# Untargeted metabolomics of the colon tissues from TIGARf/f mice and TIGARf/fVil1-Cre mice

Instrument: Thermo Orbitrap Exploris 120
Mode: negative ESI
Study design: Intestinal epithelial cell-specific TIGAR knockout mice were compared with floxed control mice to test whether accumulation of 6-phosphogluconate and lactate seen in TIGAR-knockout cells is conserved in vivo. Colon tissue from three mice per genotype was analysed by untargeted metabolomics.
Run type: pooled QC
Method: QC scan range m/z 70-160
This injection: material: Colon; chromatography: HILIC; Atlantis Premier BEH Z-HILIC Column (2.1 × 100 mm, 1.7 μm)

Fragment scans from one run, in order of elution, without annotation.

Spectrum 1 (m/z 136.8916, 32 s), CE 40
136.8916, 100
93.0350, 9

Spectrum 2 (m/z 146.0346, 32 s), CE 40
66.0098, 9
61.9884, 100

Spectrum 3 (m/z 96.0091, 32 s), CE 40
96.0092, 100
84.6913, 10
73.4731, 9
68.8111, 10
64.4404, 10

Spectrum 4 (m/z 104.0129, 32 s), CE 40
104.0130, 100
83.1580, 5
72.1217, 5
55.7294, 5

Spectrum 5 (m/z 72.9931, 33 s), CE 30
72.9931, 100
68.7294, 37
56.1016, 33

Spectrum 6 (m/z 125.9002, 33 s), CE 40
125.9001, 100
92.0965, 8
63.0823, 8
58.0354, 8

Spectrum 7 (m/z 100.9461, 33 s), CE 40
100.9462, 100
88.9212, 8
85.9160, 8
69.9175, 10

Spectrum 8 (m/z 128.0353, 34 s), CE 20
128.0355, 100
86.6349, 3
85.2814, 4
70.3962, 3
65.7589, 3

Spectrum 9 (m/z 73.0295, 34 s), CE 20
61.0265, 93
60.6735, 79
57.9936, 100
50.1184, 89

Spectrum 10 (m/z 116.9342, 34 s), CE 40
99.9258, 100
90.0096, 15

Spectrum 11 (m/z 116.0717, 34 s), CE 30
116.0720, 100
99.9258, 36

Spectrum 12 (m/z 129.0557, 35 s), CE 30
129.0568, 100
74.5570, 51
62.5645, 57
55.5875, 55

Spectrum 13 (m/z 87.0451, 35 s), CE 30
87.0451, 100
74.1022, 32
51.9821, 38

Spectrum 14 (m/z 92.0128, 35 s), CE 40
82.4815, 16
66.0099, 53
65.0145, 100
61.4081, 19
52.3590, 15
50.2626, 16

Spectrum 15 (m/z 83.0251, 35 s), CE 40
83.0251, 100
79.1624, 1
68.0016, 6
62.9062, 2

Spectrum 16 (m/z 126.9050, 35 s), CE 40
126.9051, 100
61.9883, 3
59.0139, 4

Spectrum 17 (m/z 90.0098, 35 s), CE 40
90.0100, 100
81.6822, 14
77.7030, 13
70.8434, 13
70.4062, 14
68.4685, 15
56.9685, 14

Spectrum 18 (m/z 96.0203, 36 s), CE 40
96.0205, 100
62.9387, 3
53.8651, 2

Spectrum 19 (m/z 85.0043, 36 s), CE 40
69.8021, 100

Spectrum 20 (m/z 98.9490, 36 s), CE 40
98.9491, 100
59.9525, 3
59.0140, 13
52.9241, 3

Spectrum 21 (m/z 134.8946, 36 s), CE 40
134.8949, 100
108.0317, 5
105.0741, 2
99.9263, 6
93.0210, 4
92.0256, 8
66.0098, 15

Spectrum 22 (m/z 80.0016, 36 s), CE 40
80.0016, 100
67.0448, 2
63.2866, 2

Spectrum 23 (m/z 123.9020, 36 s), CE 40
123.9022, 100
79.9576, 10
57.1087, 6
54.6004, 7
50.4816, 6

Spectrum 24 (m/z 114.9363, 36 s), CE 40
114.9358, 100
77.2338, 5
70.2855, 6

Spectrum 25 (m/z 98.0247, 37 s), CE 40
98.0249, 100
55.9601, 5

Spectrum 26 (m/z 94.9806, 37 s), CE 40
94.9810, 84
76.9700, 100

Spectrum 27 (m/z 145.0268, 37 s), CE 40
145.0269, 100
73.7196, 21
71.0503, 27
66.0099, 25
58.3453, 22
57.1816, 22
50.4290, 19

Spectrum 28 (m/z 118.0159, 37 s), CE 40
118.0158, 100
106.1361, 4
100.9264, 11
90.0098, 31
66.0100, 8

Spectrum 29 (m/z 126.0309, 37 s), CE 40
126.0308, 100
97.7509, 18
69.6492, 17

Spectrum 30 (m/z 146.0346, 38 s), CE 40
66.0099, 8
61.9883, 100

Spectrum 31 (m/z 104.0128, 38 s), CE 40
104.0129, 100
61.9885, 7
58.0058, 6

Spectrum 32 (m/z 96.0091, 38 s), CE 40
96.0092, 100
58.2574, 8
56.5109, 9
55.6264, 9
52.1457, 8

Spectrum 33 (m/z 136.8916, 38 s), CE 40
136.8918, 100
129.1466, 7
66.0096, 7
58.9980, 8

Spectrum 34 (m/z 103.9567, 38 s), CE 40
103.9567, 80
61.9883, 100

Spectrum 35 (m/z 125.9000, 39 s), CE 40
125.9000, 100
111.9643, 4
85.9389, 4
65.0494, 4

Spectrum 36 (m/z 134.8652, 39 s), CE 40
134.8657, 72
108.0315, 63
99.9263, 11
93.0206, 36
92.0254, 15
83.0362, 6
67.8932, 5
66.9231, 5
66.0097, 100
65.0145, 7

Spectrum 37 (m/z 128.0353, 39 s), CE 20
128.0355, 100
92.9016, 4
79.8843, 4
77.9544, 4

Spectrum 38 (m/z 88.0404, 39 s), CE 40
88.0405, 100
58.0650, 6

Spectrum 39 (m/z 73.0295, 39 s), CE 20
66.4758, 100
57.4962, 94

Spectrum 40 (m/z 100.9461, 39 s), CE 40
100.9463, 100
91.3327, 7
91.0901, 8
84.1558, 7

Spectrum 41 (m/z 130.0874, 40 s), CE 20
130.0875, 100
61.9884, 53

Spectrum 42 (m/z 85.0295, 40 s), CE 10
85.0297, 100
57.9936, 42
51.9039, 14

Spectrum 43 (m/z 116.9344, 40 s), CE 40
99.9259, 100
90.0095, 11

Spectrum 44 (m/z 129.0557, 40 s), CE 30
129.0559, 100
118.0703, 89
69.4966, 76

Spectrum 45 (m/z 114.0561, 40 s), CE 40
114.0561, 100
92.0334, 24
67.2754, 21
60.0782, 22

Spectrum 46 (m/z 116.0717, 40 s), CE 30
116.0715, 100
99.9259, 37

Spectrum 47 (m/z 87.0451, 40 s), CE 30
87.0454, 100
74.4188, 27
65.5118, 23

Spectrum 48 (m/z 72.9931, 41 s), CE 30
72.9930, 100
57.3496, 36
54.1110, 30
52.7150, 29

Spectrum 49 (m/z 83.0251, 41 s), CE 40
83.0251, 100
68.0017, 6
56.6902, 2
56.2269, 2

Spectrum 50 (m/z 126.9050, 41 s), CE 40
126.9051, 100
120.0996, 2
75.9638, 2
61.9884, 3
59.0137, 5

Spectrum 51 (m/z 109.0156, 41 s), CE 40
109.0156, 100
66.0098, 13
59.3542, 6
56.4980, 6

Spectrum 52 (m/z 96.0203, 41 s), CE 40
96.0203, 100
69.0095, 2
62.2214, 2
50.6543, 2

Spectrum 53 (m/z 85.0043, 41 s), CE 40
75.0737, 85
69.5613, 97
63.8297, 100
50.9226, 89

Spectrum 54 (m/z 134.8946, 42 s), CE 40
134.8947, 100
110.9265, 3
108.0319, 6
99.9257, 8
93.0211, 9
92.0255, 10
69.0949, 2
66.0100, 15

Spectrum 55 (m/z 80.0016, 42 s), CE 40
80.0016, 100

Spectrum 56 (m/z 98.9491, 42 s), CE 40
98.9491, 100
59.0138, 8
51.9910, 3

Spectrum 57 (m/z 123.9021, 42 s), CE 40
123.9022, 100
90.0481, 5
79.9576, 15

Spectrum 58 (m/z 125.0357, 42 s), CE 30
125.0358, 100
59.0139, 69

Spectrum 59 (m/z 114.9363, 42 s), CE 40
114.9360, 100
71.9312, 4
59.5817, 4
58.8519, 5
56.5712, 4

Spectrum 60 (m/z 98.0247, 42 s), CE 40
98.0247, 100
72.0939, 6
61.7273, 7
57.0227, 7

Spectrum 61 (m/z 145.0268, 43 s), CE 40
145.0276, 100
76.8963, 20
74.0252, 27
66.0098, 40
61.9885, 40

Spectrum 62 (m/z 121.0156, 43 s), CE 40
121.0158, 100
94.0242, 9
93.0210, 11

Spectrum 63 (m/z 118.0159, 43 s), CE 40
118.0159, 100
100.9261, 8
90.0098, 29
66.0100, 8

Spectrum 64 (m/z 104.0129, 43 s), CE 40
104.0131, 100
103.9571, 60

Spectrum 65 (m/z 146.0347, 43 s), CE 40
146.0361, 16
119.0243, 6
118.0160, 6
66.0097, 20
61.9884, 100

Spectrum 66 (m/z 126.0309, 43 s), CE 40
126.0313, 100
92.8672, 20
58.9913, 26

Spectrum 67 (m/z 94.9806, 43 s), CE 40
94.9808, 100
76.9701, 97

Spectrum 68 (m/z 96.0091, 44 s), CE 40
96.0093, 100
87.8520, 11
74.6468, 11
64.8310, 10
59.4809, 11
57.0827, 10
56.4637, 11

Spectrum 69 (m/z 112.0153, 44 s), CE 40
68.0016, 100

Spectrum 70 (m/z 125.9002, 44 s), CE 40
125.8997, 100
113.9472, 7
69.5103, 6
67.7223, 6
57.6223, 6

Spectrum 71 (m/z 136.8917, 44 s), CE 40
136.8919, 100
93.0345, 15

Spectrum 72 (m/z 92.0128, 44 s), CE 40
84.7580, 18
66.0098, 88
65.0144, 100
63.7509, 25
53.7649, 16
51.8752, 19

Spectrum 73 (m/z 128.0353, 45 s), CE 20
128.0355, 100
61.9933, 4
61.9891, 4

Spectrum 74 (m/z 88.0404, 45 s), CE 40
88.0405, 100
83.3368, 6
74.7139, 6
73.3509, 6
63.6016, 6
59.9636, 6
55.2612, 6
54.3162, 6

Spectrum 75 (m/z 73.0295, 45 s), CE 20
61.0932, 50
57.9936, 100
52.8555, 56
50.2387, 52

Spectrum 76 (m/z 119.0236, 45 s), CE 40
101.0071, 12
94.9809, 20
93.0210, 31
92.0262, 8
92.0132, 22
76.9701, 86
66.0098, 100
65.0142, 9
61.9886, 30

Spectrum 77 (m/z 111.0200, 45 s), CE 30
111.0203, 100
90.4639, 12
55.6767, 14

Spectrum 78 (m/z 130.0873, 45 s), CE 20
130.0874, 100
61.9884, 73

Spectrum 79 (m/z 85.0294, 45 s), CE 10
85.0297, 100
57.9934, 73

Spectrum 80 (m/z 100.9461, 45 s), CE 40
100.9462, 100
90.3814, 7
78.2404, 8
78.0255, 8
63.3405, 8

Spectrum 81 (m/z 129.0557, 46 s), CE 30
129.0559, 100
66.6872, 89

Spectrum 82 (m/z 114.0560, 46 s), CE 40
114.0560, 100
111.8398, 17

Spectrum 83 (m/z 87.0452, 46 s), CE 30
87.0456, 100
64.9795, 27

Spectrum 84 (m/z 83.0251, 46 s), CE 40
83.0252, 100
68.0018, 5
58.3872, 2
56.7581, 1
52.6545, 2

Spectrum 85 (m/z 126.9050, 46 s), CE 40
126.9051, 100
103.9214, 2
81.0353, 2
70.9151, 2
61.9884, 3
59.0139, 4

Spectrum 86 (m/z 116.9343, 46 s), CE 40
99.9258, 100
97.1319, 5
90.0097, 12
59.0140, 8

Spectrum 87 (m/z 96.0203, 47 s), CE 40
96.0206, 100
77.8530, 2
58.7445, 2
52.6109, 3

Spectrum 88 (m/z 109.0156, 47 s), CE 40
109.0155, 100
101.0066, 6
66.0099, 12

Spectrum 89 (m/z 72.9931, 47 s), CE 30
72.9933, 100
53.6311, 26

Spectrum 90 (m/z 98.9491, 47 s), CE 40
98.9491, 100
69.7701, 3
61.9780, 3
59.0139, 11

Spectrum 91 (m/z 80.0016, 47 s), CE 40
80.0016, 100
68.8990, 2
